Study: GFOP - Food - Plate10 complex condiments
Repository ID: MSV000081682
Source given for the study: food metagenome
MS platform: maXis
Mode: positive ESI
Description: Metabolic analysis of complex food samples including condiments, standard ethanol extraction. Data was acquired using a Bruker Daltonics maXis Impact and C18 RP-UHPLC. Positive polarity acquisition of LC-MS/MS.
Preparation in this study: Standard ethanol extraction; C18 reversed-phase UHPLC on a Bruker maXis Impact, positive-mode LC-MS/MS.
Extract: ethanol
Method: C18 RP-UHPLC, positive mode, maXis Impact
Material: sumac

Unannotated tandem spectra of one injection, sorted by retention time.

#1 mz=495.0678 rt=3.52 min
         m/z     Height %
    320.0429           18
    319.0393          100
    181.0827            4
    153.0161           12

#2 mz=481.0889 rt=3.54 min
         m/z     Height %
    321.0495            5
    320.0430           17
    319.0399          100
    153.0164           28

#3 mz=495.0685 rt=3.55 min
         m/z     Height %
    320.0430           18
    319.0393          100
    181.0838            7
    153.0162           18

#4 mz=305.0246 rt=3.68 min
         m/z     Height %
    303.0082          100
    284.9991           31
    275.0129           46
    257.0045           29
    247.0186           10
    231.0588           10
    229.0114           11
    201.0152            9
    153.0161           46
    123.0435            7

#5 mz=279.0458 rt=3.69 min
         m/z     Height %
    219.0640            5
    167.0304           15
    153.0174           13
    110.0332            4
    109.0271          100
     81.0330           22

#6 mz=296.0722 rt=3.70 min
         m/z     Height %
    220.0577           50
    203.0521            6
    202.0477           37
    192.0640           18
    174.0551           19
    153.0174           10
    148.0737            9
    146.0584            7
    109.0271          100
     81.0323            8

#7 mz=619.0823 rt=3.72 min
         m/z     Height %
    558.0078            8
    539.9970           23
    477.9816            8
    475.9845            4
    455.9818            4
    393.9651            4
    303.0094            7
    154.0201            9
    153.0166          100

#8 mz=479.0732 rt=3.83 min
         m/z     Height %
    319.0405            9
    304.0483           18
    303.0448          100
    163.0736            4
    154.0192            3
    153.0158           11
    147.0413            5
    141.0149            3
    113.0220            4

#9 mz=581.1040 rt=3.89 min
         m/z     Height %
    320.0448           19
    319.0389          100
    303.0464           15
    263.0706            6
    153.0162            5
    147.0655            9
    129.0527           32
    111.0415           11
     89.0238            5
     85.0271            5

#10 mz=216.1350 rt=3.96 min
         m/z     Height %
    216.1373           12
    202.1152           10
    201.1126          100
    188.1049           17
    186.0878           33
    173.0809           59
    172.0739           49
    157.0863           18
    145.0871           33
    144.0789           16

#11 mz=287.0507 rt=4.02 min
         m/z     Height %
    287.0504          100
    258.0481            5
    201.0529           13
    170.0925            7
    165.0179            6
    153.0188           18
    143.0466            8
    135.0414            9
    121.0260            7

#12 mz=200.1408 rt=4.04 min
         m/z     Height %
    200.1407           83
    172.1054            4
    171.1012           46
    170.0942          100
    157.0867           12
    144.0748            3
    143.0713           30

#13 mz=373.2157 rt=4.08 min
         m/z     Height %
    211.1664           65
    193.1560           77
    175.1458           52
    151.1459           22
    151.1099           18
    137.0941           34
    135.1147          100
    133.0990           17
    123.0786           16
    109.0999           63

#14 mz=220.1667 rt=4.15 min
         m/z     Height %
    165.1092            8
    164.1051          100
    137.0789            3
    136.0737           38
    135.0661           20
    118.0650            4
    108.0797            5
     91.0532            3

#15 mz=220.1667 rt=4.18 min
         m/z     Height %
    165.1081            7
    164.1051          100
    136.0739           41
    135.0663           21
    118.0633            7
    108.0797            6
     91.0536            4

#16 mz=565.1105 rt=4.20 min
         m/z     Height %
    305.0489            4
    304.0466           19
    303.0452          100
    287.0508            5
    217.0695            4
    199.0547            6
    153.0146            3
    129.0531           25
    111.0426            8
     83.0488            3

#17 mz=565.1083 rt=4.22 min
         m/z     Height %
    304.0494           14
    303.0444          100
    217.0679            9
    199.0572           16
    153.0155            8
    147.0634            9
    141.0498           10
    129.0533           29
    111.0428           11
     85.0274           10

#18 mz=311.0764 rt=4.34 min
         m/z     Height %
    311.0776           21
    245.1000           10
    218.0199            8
    173.0559            8
    156.0751          100
    156.0096           38
    155.0668            7
    154.0592           10
    108.0436           33
     92.0489           17

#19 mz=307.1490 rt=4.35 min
         m/z     Height %
    245.1000           10
    230.0752            5
    173.0568            6
    156.0751          100
    156.0098           33
    155.0655            7
    154.0594           10
    127.0486            6
    108.0431           37
     92.0489           19

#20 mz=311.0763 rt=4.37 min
         m/z     Height %
    311.0762           18
    245.0992           12
    218.0203            7
    173.0563            8
    156.0749          100
    156.0094           40
    155.0666            8
    154.0594           12
    108.0435           39
     92.0490           19

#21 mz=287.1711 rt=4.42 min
         m/z     Height %
    270.1451           28
    239.1500           19
    224.1401           25
    214.1559           41
    210.1257           41
    182.0925           21
    169.0835           17
    168.0785          100
    144.0792           86
    130.0638           22

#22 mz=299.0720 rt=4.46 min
         m/z     Height %
    154.0189           12
    153.0163          100
    143.0321            5
    137.0583           10
    135.1151            5
    107.0824            5

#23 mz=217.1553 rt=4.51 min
         m/z     Height %
    203.0905           42
    175.0966           14
    174.0898           16
    164.1068            8
    161.0772           16
    160.0747          100
    146.0949            9
    135.1146           13
    131.0808            8
    119.0837           22

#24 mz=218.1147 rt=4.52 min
         m/z     Height %
    216.1701            5
    204.0939            5
    203.0922           20
    202.1221           19
    188.1086            5
    175.0977           15
    174.0890           15
    164.1031            7
    160.0730          100
    119.0836            8

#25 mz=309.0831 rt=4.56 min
         m/z     Height %
    309.0826            5
    281.0849            9
    264.0814           13
    263.0778          100
    235.0841            8
    234.0759            4
    217.0749            4
    207.0890            7
    206.0816           19
    205.0718            4

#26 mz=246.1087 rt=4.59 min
         m/z     Height %
    246.1109            6
    219.0817            5
    218.0781           61
    191.0884           12
    190.0838          100
    134.0950            4
    107.0826            3

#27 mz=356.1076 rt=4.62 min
         m/z     Height %
    356.1072           22
    342.0893            9
    341.0832          100
    314.0916            5
    313.0912           35
    284.0892            6
    160.0684            6
    146.0903           18
    145.0860           94
    144.0784            9

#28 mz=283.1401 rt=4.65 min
         m/z     Height %
    283.1395            8
    255.1459            6
    238.1369           14
    237.1348          100
    208.0961            4
    195.0895           18
    182.0825           46
    181.0742           15
    168.0773            9
    153.0165            5

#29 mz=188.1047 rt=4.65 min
         m/z     Height %
    173.0810           16
    146.0908            9
    145.0871          100
    144.0784           13

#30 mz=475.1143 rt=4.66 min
         m/z     Height %
    272.0602           29
    271.0566          100
    249.1075            7
    154.0212            4
    153.0172           23
    147.0432            8

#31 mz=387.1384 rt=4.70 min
         m/z     Height %
    337.0992           91
    305.0814           79
    291.1005           73
    277.0815           95
    175.0759           64
    167.0665          100
    163.0728           94
    141.0880           62
    137.0588           88
    131.0477           74

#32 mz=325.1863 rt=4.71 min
         m/z     Height %
    325.1841          100
    279.1772            7
    196.1286            6
    188.0669           14
    156.0782           22
    153.0148           20
    146.0595           21
    144.0788            9
    138.1287           16
    130.0644           18

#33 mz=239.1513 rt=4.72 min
         m/z     Height %
    239.1508           93
    195.0903            4
    183.0856           11
    182.0818          100
    181.0748            3

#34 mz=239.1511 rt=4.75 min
         m/z     Height %
    239.1516           83
    195.0911            5
    183.0851           11
    182.0817          100

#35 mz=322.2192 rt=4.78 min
         m/z     Height %
    322.2193           18
    164.0913            4
    153.0169           11
    137.0627            6
    136.0603          100
     95.0844            3

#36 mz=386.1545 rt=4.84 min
         m/z     Height %
    370.1979            5
    286.1757            5
    217.1413           14
    216.1358           52
    202.1178           25
    201.1121          100
    188.1049           13
    186.0914            6
    173.0840           10
    144.0796            7

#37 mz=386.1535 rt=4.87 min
         m/z     Height %
    217.1402           11
    216.1355           53
    203.1219            3
    202.1179           29
    201.1123          100
    188.1041           10
    186.0894            5
    174.0877            3
    173.0813            7
    172.0739            4

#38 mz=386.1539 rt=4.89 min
         m/z     Height %
    217.1396            9
    216.1360           51
    202.1180           28
    201.1124          100
    188.1038            9
    186.0890            6
    173.0818            6
    172.0741            3

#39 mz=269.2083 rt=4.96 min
         m/z     Height %
    224.1971           44
    195.0617           34
    165.0674           44
    153.0180          100
    135.1114           30
    133.0988           43
    119.0474           58
    109.1012           30
    107.0852           29
    105.0684           36

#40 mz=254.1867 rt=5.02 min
         m/z     Height %
    254.1864           42
    228.0817           16
    227.0783          100
    209.0683           47
    182.0733           12
    181.0738           72
    154.0629           14
    150.1249           18
    149.1190           54
    148.1104           70

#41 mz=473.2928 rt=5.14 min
         m/z     Height %
    456.2684           55
    455.2840           22
    439.2601           30
    438.2570          100
    420.2473           44
    400.2799           27
    383.2699           21
    382.2670           71
    180.0792           29
    144.0791           47

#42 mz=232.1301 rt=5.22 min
         m/z     Height %
    232.1305           17
    205.1019           10
    204.0992          100
    189.0764           31
    176.1042           13
    175.0973           13
    162.0888            6
    161.0804            8
    158.0950            7
    135.1033            6

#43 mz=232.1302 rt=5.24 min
         m/z     Height %
    232.1303           15
    205.1022           11
    204.0990          100
    189.0760           35
    176.1041           14
    175.0973           17
    162.0894            8
    161.0820           10
    158.0952            6
    146.0949            6

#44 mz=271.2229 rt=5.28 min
         m/z     Height %
    177.1447           16
    176.1413          100
    162.1254            9
    161.1184           10
    149.1179            4
    148.1093            4
    146.0947           14

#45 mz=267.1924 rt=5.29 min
         m/z     Height %
    177.1436            7
    176.1412          100
    162.1246           11
    161.1181           11
    148.1103            4
    146.0949           11

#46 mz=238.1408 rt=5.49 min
         m/z     Height %
    238.1407           15
    179.1236            7
    178.1201          100
    150.1281            3
    148.0730           13
    136.1111           36
    119.0848            4
    109.0627            5

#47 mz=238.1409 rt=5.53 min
         m/z     Height %
    238.1380            6
    195.0448            5
    179.1216            6
    178.1212          100
    148.0764           14
    136.1086           17
    119.0845            9
    109.0646            7

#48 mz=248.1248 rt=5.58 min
         m/z     Height %
    233.1021           34
    220.0956            7
    219.0847           11
    205.0684           22
    204.0627          100
    202.0848           13
    176.1059            4
    176.0690           24
    133.0992            4
    131.0723            5

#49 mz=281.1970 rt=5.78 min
         m/z     Height %
    281.1982          100
    196.0937            3
    195.0903            5
    183.0859            4
    182.0819           32
    153.0189            1
     95.0856            2

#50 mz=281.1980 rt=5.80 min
         m/z     Height %
    281.1973          100
    196.0947            3
    195.0900            7
    183.0861            8
    182.0813           42

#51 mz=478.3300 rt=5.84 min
         m/z     Height %
    478.3300           24
    460.3239            5
    358.2866            7
    317.2827           25
    316.2807          100
    299.2751            8
    298.2702           34
    281.2625            8
    280.2602           27
    224.1103            6

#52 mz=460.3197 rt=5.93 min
         m/z     Height %
    442.3104            5
    281.2639           20
    280.2598          100
    263.2545            4
    262.2494           15
    250.2492            8
    135.1165            4

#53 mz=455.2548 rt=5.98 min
         m/z     Height %
    455.2539          100
    453.2450            6
    343.2437            7
    326.2345            3
    325.2299            4
    287.2219            3
    185.0382            4
    159.1204            3
    147.1147            3
    123.1166            3

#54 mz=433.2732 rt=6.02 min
         m/z     Height %
    253.2127            9
    235.2019           18
    217.1929           11
    136.0603           21
    135.1154           10
    134.0667            7
    133.0635          100
    127.0377           10
    117.0536           13
    109.1001            6

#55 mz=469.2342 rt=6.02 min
         m/z     Height %
    469.2322           90
    410.2190            8
    409.2127           39
    337.2177            4
    336.2184           19
    335.2151          100
    261.2169            4
    235.2034            4
    163.0361            7
    157.0092           30

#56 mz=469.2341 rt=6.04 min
         m/z     Height %
    469.2336           97
    410.2135            7
    409.2134           26
    369.1840            4
    336.2177           17
    335.2145          100
    261.2202            5
    157.0089           28
    133.1007            5
    121.0996            5

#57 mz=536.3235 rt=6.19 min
         m/z     Height %
    536.3256           38
    519.3217            3
    518.3154            3
    258.1086            3
    185.0753            8
    184.0712          100
    124.9971            4
    104.1056           23
     86.0961            3

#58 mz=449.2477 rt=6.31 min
         m/z     Height %
    250.1850           16
    249.1816           96
    231.1724           12
    165.0535           31
    148.0473           10
    147.0426          100
    137.0935            9
    135.1153           11
    133.0988            9
    121.0997           12

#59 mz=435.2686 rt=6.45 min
         m/z     Height %
    432.2736            5
    253.2103            6
    235.2026           11
    217.1914            9
    165.0527           24
    148.0466           14
    147.1137            5
    147.0425          100
    135.1140            6
    109.1006            5

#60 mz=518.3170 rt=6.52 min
         m/z     Height %
    518.3154           16
    500.3052            4
    335.2533            3
    185.0742            5
    184.0712          100
    124.9986            7
    104.1065           20
     86.0961            3

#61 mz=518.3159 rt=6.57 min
         m/z     Height %
    518.3182           14
    516.2848            6
    185.0757            7
    184.0715          100
    173.1291            7
    147.0409            7
    135.1150            6
    133.0982            7
    124.9979            8
    104.1053           16

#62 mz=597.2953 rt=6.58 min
         m/z     Height %
    338.2736           28
    337.2696          100
    335.0694            5
    263.2337            7
    261.0340            6
    173.0191            5
    155.0091           13
     98.9833            5
     95.0840            4

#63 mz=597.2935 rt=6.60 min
         m/z     Height %
    338.2732           27
    337.2694          100
    335.0720            4
    263.2315            8
    261.0338            4
    173.0190            5
    155.0078           13
    109.1009            3
     98.9838            6
     95.0851            5

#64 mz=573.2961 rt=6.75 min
         m/z     Height %
    314.2739           23
    313.2701          100
    239.2337            3
    173.0193            3
    155.0084           12
     98.9839            3

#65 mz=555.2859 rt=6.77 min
         m/z     Height %
    555.2910            6
    473.1878            6
    314.2714            7
    313.2693           40
    239.2330            8
    184.0710            6
    156.0117            7
    155.0090          100
    109.1000            6
     98.9826            8

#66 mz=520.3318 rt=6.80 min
         m/z     Height %
    520.3320           29
    502.3220            5
    337.2697            4
    258.1073            3
    185.0743            6
    184.0714          100
    124.9985            6
    104.1062           19

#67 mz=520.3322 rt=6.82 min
         m/z     Height %
    520.3320           23
    502.3219            5
    337.2692            4
    258.1070            3
    185.0745            7
    184.0714          100
    124.9986            7
    104.1063           21
     86.0962            4

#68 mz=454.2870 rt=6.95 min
         m/z     Height %
    315.2777            3
    314.2740           27
    313.2702          100
    282.2763           17
    155.0086            4

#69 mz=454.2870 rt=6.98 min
         m/z     Height %
    314.2740           23
    313.2703          100
    283.2809            4
    282.2755           17
    109.1005            3
     98.9836            4

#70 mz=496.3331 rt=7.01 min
         m/z     Height %
    496.3328           21
    478.3223            5
    313.2703            5
    185.0743            6
    184.0714          100
    124.9985            7
    104.1064           20
     86.0961            4

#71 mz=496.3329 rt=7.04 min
         m/z     Height %
    496.3329           20
    478.3224            4
    313.2709            6
    185.0748            7
    184.0715          100
    124.9987            8
    104.1063           21
     86.0962            4

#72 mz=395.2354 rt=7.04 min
         m/z     Height %
    395.2348          100
    393.2535            8
    336.2196            7
    335.2152           62
    257.1514            2
    135.1159            3
    133.0990            2

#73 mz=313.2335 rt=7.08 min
         m/z     Height %
    271.1491           32
    270.1461          100
    255.1218           14
    252.1362           19
    240.0994           14
    228.1375           20
    227.1267           19
    214.1221           26
    212.1045           19
    211.1097           14

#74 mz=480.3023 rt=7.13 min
         m/z     Height %
    341.2939            4
    340.2884           30
    339.2853          100
    313.2699            4
    309.2945            4
    308.2907           17
    173.0180            3
    155.0079            3
    135.1166            3

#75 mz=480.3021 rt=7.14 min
         m/z     Height %
    341.2928            3
    340.2885           26
    339.2850          100
    309.2939            4
    308.2905           18
    265.2521            4
    155.0089            3
    135.1158            4

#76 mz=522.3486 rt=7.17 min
         m/z     Height %
    522.3487           25
    504.3383            5
    339.2857            4
    258.1068            3
    185.0749            6
    184.0716          100
    124.9986            6
    104.1064           21
     86.0963            3

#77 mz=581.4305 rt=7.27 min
         m/z     Height %
    581.4308          100
    579.4177            1
    579.3353            1
    312.2189            4
    311.2164           22
    301.0289            3
    294.2108            2
    293.2048            5
    273.0408            1
    235.2034            1

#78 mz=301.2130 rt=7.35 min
         m/z     Height %
    291.1588          100
    271.1172           40
    213.0795           21
    187.1454           21
    173.1287           23
    161.1364           23
    147.1194           22
    142.0810           22
    135.0856           24
    105.0702           43

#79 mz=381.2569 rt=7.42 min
         m/z     Height %
    381.2555          100
    379.2399           12
    319.2197           10
    201.1606            4
    201.1143            4
    143.0848            3

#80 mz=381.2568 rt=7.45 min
         m/z     Height %
    381.2580          100
    379.2398           15
    319.2126            6
    145.1013            5

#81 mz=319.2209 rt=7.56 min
         m/z     Height %
    319.2212          100
    136.0768           42
    133.1015           32
    123.0688           79

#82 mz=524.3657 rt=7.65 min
         m/z     Height %
    524.3640           26
    506.3547            6
    341.3025            5
    258.1062            4
    185.0746            6
    184.0719          100
    124.9998            6
    104.1065           21
     86.0962            3

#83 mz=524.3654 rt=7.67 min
         m/z     Height %
    524.3640           24
    506.3538            5
    341.3015            5
    258.1082            4
    185.0755            6
    184.0719          100
    124.9992            5
    104.1064           22
     86.0950            4

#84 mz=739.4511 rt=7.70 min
         m/z     Height %
    739.4509          100
    737.4873            8
    607.4393            1
    606.4310            7
    605.4329           19
    410.2179            3
    409.2157           11
    353.2283            5
    253.2130            2
    235.2052            2

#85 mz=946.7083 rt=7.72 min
         m/z     Height %
    456.3507           15
    455.3474           52
    439.3440            5
    438.3405           29
    437.3369          100
    247.1672           11
    235.1672           12
    203.1782           10
    201.1621            9
    189.1620            6

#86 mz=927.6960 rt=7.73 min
         m/z     Height %
    456.3520           13
    455.3467           37
    439.3436            7
    438.3405           33
    437.3371          100
    247.1670           12
    235.1677           13
    203.1778            9
    201.1625            9
    189.1629            6

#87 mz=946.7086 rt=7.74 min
         m/z     Height %
    456.3504           14
    455.3469           50
    438.3402           30
    437.3368          100
    247.1674           12
    235.1671           13
    203.1779           11
    201.1624           10
    189.1625            7
    187.1472            6

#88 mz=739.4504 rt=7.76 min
         m/z     Height %
    739.4501          100
    709.4412            1
    606.4337            4
    605.4324           10
    428.2264            2
    427.2257           14
    409.2092            1
    335.2144            2
    253.2133            2
    235.2052            2

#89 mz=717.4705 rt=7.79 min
         m/z     Height %
    369.2240           37
    323.2196           56
    295.2245           50
    254.2168           22
    253.2133           86
    236.2060           24
    235.2029          100
    217.1938           39
    135.1158           23
    121.1001           13

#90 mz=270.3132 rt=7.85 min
         m/z     Height %
    270.3129          100
     85.1013           12
     71.0865            4

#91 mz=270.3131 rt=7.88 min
         m/z     Height %
    270.3122          100
    176.1422            3
     85.1010           12
     71.0842            6

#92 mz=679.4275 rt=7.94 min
         m/z     Height %
    679.4301          100
    647.4331            2
    277.2164            2
    270.3125            3
    235.2038            3
    207.0246            2
    184.0721            6
    135.1156            1

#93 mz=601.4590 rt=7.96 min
         m/z     Height %
    313.2343           14
    296.2273           21
    295.2242          100
    277.2129           12
    254.2178           12
    253.2140           60
    236.2068           15
    235.2038           73
    217.1934           28
    135.1157           15

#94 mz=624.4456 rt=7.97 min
         m/z     Height %
    624.4459           35
    622.0208          100
    558.0092            4
    539.9991           11
    477.9842            4
    354.2297            4
    353.2265           19
    335.2164            6
    311.2156            3

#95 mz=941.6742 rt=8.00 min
         m/z     Height %
    472.3452           14
    471.3421           42
    454.3352           33
    453.3317          100
    436.3252           18
    435.3211           55
    407.3264            9
    247.1671           30
    235.1675           16
    219.1726           14

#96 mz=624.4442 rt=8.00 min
         m/z     Height %
    624.4448           19
    622.0208          100
    558.0096            3
    539.9994           11
    477.9829            4
    353.2260            6
    335.2157            5
    311.2169            3

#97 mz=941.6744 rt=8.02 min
         m/z     Height %
    472.3450           14
    471.3418           41
    454.3356           33
    453.3318          100
    436.3246           18
    435.3213           56
    407.3264            9
    247.1674           32
    235.1674           17
    219.1723           15

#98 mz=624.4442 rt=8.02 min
         m/z     Height %
    624.4445           14
    622.0214          100
    563.4221            4
    539.9998           10
    477.9826            4
    335.2165            4

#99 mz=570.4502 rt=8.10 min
         m/z     Height %
    372.2270           13
    371.2234           66
    327.2004           11
    235.2007           11
    221.1321            8
    217.1936            9
    177.1098           44
    134.0878            9
    133.0848          100
     89.0594           47

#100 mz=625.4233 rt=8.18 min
         m/z     Height %
    623.0236           24
    622.0211          100
    539.9988           13
    445.3628            7
    428.3565           13
    427.3529           37
    409.3423           13
    399.3586           17
    382.3516            6
    381.3481           18
